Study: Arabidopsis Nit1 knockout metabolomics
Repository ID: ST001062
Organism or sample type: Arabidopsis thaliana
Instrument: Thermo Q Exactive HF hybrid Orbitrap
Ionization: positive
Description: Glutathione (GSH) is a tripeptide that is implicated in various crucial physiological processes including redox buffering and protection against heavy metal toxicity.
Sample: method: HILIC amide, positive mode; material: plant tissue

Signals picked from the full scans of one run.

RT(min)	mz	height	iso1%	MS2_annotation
5.76	113.0711	9.7e6	5	C5H9N2O+
5.79	625.1771	1.4e7	32	C28H33O16+
5.79	158.0814	1.8e7	-
5.83	404.1557	2.3e7	18
5.83	158.0813	1.6e7	-
5.84	517.2035	2.4e7	26
5.85	312.1083	1.5e7	14	C14H18NO7+
5.86	158.0814	1.8e7	8
5.88	160.0970	2.3e7	7	C7H14NO3+
5.89	379.0431	1.0e7	-
5.90	165.0946	9.7e6	8	C7H17O2S+
5.91	595.1665	4.8e7	30
5.91	225.0760	4.4e7	13	Sinapic acid, C11H12O5 [M+H]+
5.92	207.0654	3.7e8	12	C11H11O4+
5.94	341.0872	1.1e7	-	C15H17O9+
5.95	192.1418	4.5e8	10
5.95	398.1849	1.3e7	19	C16H32NO8S+
5.95	698.1937	9.4e6	35
5.95	388.1607	2.7e7	20	C17H26NO9+
5.97	160.0759	1.2e8	10	C10H10NO+
5.97	175.1484	1.1e7	15
5.98	399.1226	1.4e8	19	C17H23N2O7S+
5.98	237.0696	7.4e7	11
5.98	319.1446	3.7e7	21	C20H19N2O2+
5.98	312.1083	1.5e7	15	C14H18NO7+
5.98	165.0582	9.4e6	7
6.00	237.1125	2.4e7	13	C13H17O4+
6.00	289.1340	2.0e7	21	C19H17N2O+
6.01	207.0596	1.2e8	11
6.01	369.1120	9.3e7	18
6.01	130.0653	6.6e7	9
6.01	150.0776	2.8e7	7
6.01	466.0955	1.5e7	20	C16H24N3O9S2+
6.01	259.1234	1.1e7	21
6.03	310.0782	2.3e7	12	C11H20NO5S2+
6.03	148.0251	1.0e7	6
6.05	140.0899	2.6e8	7
6.11	116.0820	1.6e7	5	C4H10N3O+
6.12	173.1399	2.6e8	7	Acetylagmatine, C7H16N4O [M+H]+
6.12	60.0559	2.0e7	-
6.14	60.0559	6.1e7	2
6.15	60.0559	6.3e7	2
6.16	60.0559	5.2e7	2
6.17	255.1124	6.5e7	7
6.17	76.0758	4.6e7	3
6.18	76.0758	4.3e7	4
6.18	271.1324	3.3e7	9
6.18	254.1171	1.3e7	-
6.18	240.1015	1.1e7	-
6.19	227.1062	1.1e8	7
6.23	196.0640	3.6e9	6
6.24	391.1207	2.5e9	14
6.24	97.7780	2.6e7	-
6.24	97.7799	1.9e7	-
6.24	197.0634	1.7e7	-
6.24	586.1774	1.2e8	21
6.24	100.0757	1.5e7	-
6.24	178.1263	1.1e7	-
6.25	213.0905	7.2e7	-
6.26	196.0746	2.8e7	-
6.26	198.0673	2.8e7	8
6.27	196.0725	2.6e7	-
6.27	199.0631	1.1e7	-
6.27	196.0469	9.9e6	-
6.29	196.0777	1.1e7	-
6.34	525.1755	4.4e7	22
6.34	330.1186	1.4e7	16	C14H20NO8+
6.35	205.1008	9.5e6	7	C8H17N2O2S+
6.38	619.2770	2.0e7	34	C33H39N4O8+
6.38	814.3337	1.2e7	50
6.40	310.1653	3.3e7	35
6.40	309.1575	2.1e7	36
6.40	254.1172	1.3e7	-
6.41	352.1608	1.5e7	14	C14H26NO9+
6.42	240.1016	2.0e7	7
6.42	234.0200	1.5e7	6
6.42	358.1502	1.3e7	-	C16H24NO8+
6.42	88.0758	1.0e7	-
6.44	271.1326	2.1e7	9
6.44	353.1349	2.1e7	18	C16H21N2O7+
6.48	465.0969	1.0e7	22
6.50	254.1614	1.2e8	12	C11H20N5O2+
6.50	449.2183	2.7e7	19
6.52	214.0899	1.1e8	11
6.52	231.1165	1.0e7	10
6.53	241.1220	4.3e7	9	C8H21N2O4S+
6.54	398.1928	1.2e7	19	C18H28N3O7+
6.55	353.1348	1.1e8	17	C16H21N2O7+
6.55	207.0654	1.4e7	10	C11H11O4+
6.55	90.0915	2.3e7	5	C4H12NO+
6.55	164.0741	1.1e7	5
6.57	381.1405	1.1e7	15
6.57	184.1157	1.0e7	11	C10H18NS+
6.57	414.1619	4.1e8	20
6.57	252.1089	2.5e8	11
6.57	511.1455	2.7e7	19
6.57	494.1189	2.0e7	19
6.60	202.1263	1.8e7	11	9-methanesulfinylnonanenitrile, C10H19NOS [M+H]+
6.60	164.1106	1.8e7	8
6.60	358.1502	9.5e6	18	C16H24NO8+
6.61	339.1193	1.3e7	16	C15H19N2O7+
6.64	207.0655	1.1e7	12	C11H11O4+
6.64	194.0850	4.8e7	7
6.64	178.0899	2.3e7	7	C7H16NO2S+
6.66	364.1243	1.7e8	16	C14H22NO10+
6.66	392.1556	3.4e7	18
6.67	241.1219	2.7e7	7
6.68	229.1550	2.9e8	12	C11H21N2O3+
6.69	339.1192	1.4e7	17	C15H19N2O7+
6.71	143.0817	3.1e8	6	C6H11N2O2+
6.71	276.1381	2.6e7	11
6.71	125.0711	1.2e7	6
6.73	203.2234	3.8e7	11
6.74	131.1180	1.2e8	0	C6H14N2O [M+H]+
6.74	114.0915	2.3e7	7
6.74	205.0975	1.5e7	12	C11H13N2O2+
6.75	122.9246	3.7e7	-
6.76	166.0865	1.2e8	10	C9H12NO2+
6.76	120.0810	3.1e7	8	C8H10N+
6.76	241.9983	2.1e7	9
6.80	337.0722	3.1e7	12
6.88	122.9246	2.0e8	-
6.88	132.1020	2.4e7	7
6.89	556.0149	1.4e7	20
6.96	252.0458	1.8e7	11
6.97	122.9246	2.4e8	1
6.97	290.8475	1.2e8	3
6.97	206.8861	8.7e7	2
6.98	458.7704	1.8e7	6
6.98	374.8090	1.8e7	5
6.98	542.7320	1.2e7	8
7.01	156.0422	9.9e7	6
7.01	150.0949	4.0e7	7	C6H16NOS+
7.01	207.1421	3.1e7	10
7.01	188.0508	1.4e7	7
7.02	118.0863	3.0e8	6
7.02	165.0988	9.2e7	5
7.03	127.1428	3.4e8	5
7.04	86.0965	1.4e7	12	C5H12N+
7.06	132.1020	1.1e8	0
7.08	86.0966	2.4e7	-	C5H12N+
7.11	354.1188	1.4e7	17	C16H20NO8+
7.12	62.0603	7.0e7	0
7.13	229.1551	1.8e7	12
7.19	363.0959	2.8e7	16
7.27	138.0550	2.9e7	7	C7H8NO2+
7.28	72.0809	3.3e7	6
7.29	136.0792	9.1e8	0	C5H14NOS+
7.29	119.0527	1.0e8	5	C5H11OS+
7.29	137.0824	4.8e7	2
7.29	101.0421	2.5e7	6
7.29	150.0585	2.2e7	5	Methionine, C5H11NO2S [M+H]+
7.29	70.0653	1.1e7	4
7.30	321.0951	6.0e7	11
7.30	101.0421	1.9e7	8
7.31	304.0797	1.0e7	11
7.32	288.1035	1.9e7	11	C11H23KNO3S+
7.32	250.1475	1.7e7	11
7.32	422.1663	1.3e7	19
7.33	443.0955	1.5e7	18
7.34	404.1557	4.3e7	19
7.34	86.0602	2.3e7	7
7.35	425.0849	1.7e8	19
7.35	409.1110	1.9e7	17	C17H22NaO10+
7.35	103.0867	2.8e7	5
7.38	159.0766	2.9e7	7	C6H11N2O3+
7.38	141.0660	1.0e7	6
7.39	413.0486	1.0e7	16
7.40	122.0636	1.2e8	5	C4H12NOS+
7.40	105.0370	6.8e7	4
7.42	219.0268	2.0e8	7
7.42	203.0529	1.4e8	7
7.42	233.0248	6.1e7	7
7.42	217.0509	2.3e7	6
7.42	321.0951	1.4e7	12
7.42	253.0588	1.2e7	10
7.42	180.0869	1.1e7	-
7.43	312.1307	5.1e7	13	C12H18N5O5+
7.44	162.0763	2.1e7	7	Glutamic acid gamma methyl ester, C6H11NO4 [M+H]+
7.46	252.0306	2.4e7	7
7.46	89.0711	2.1e7	4
7.46	214.0749	1.2e7	5
7.47	307.0794	3.8e7	10
7.47	291.1054	1.9e7	11
7.48	335.0743	3.5e7	12
7.48	319.1004	1.3e7	13
7.49	146.0925	3.8e8	0	4-guanidinobutanoic acid, C5H11N3O2 [M+H]+
7.49	147.0958	2.2e7	1
7.51	328.1395	1.9e7	15
7.52	372.1150	7.6e7	15	C13H26NO7S2+
7.52	210.0620	7.4e7	7
7.52	195.0689	3.4e7	6
7.52	469.0986	2.1e7	16
7.52	452.0719	1.6e7	17
7.52	353.1712	1.1e7	17	C17H25N2O6+
7.54	132.1133	1.0e8	6
7.54	302.1350	4.6e7	13	C12H20N3O6+
7.54	115.0867	3.5e7	6	C5H11N2O+
7.54	241.1549	3.0e7	14	C12H21N2O3+
7.54	160.0792	1.2e7	7
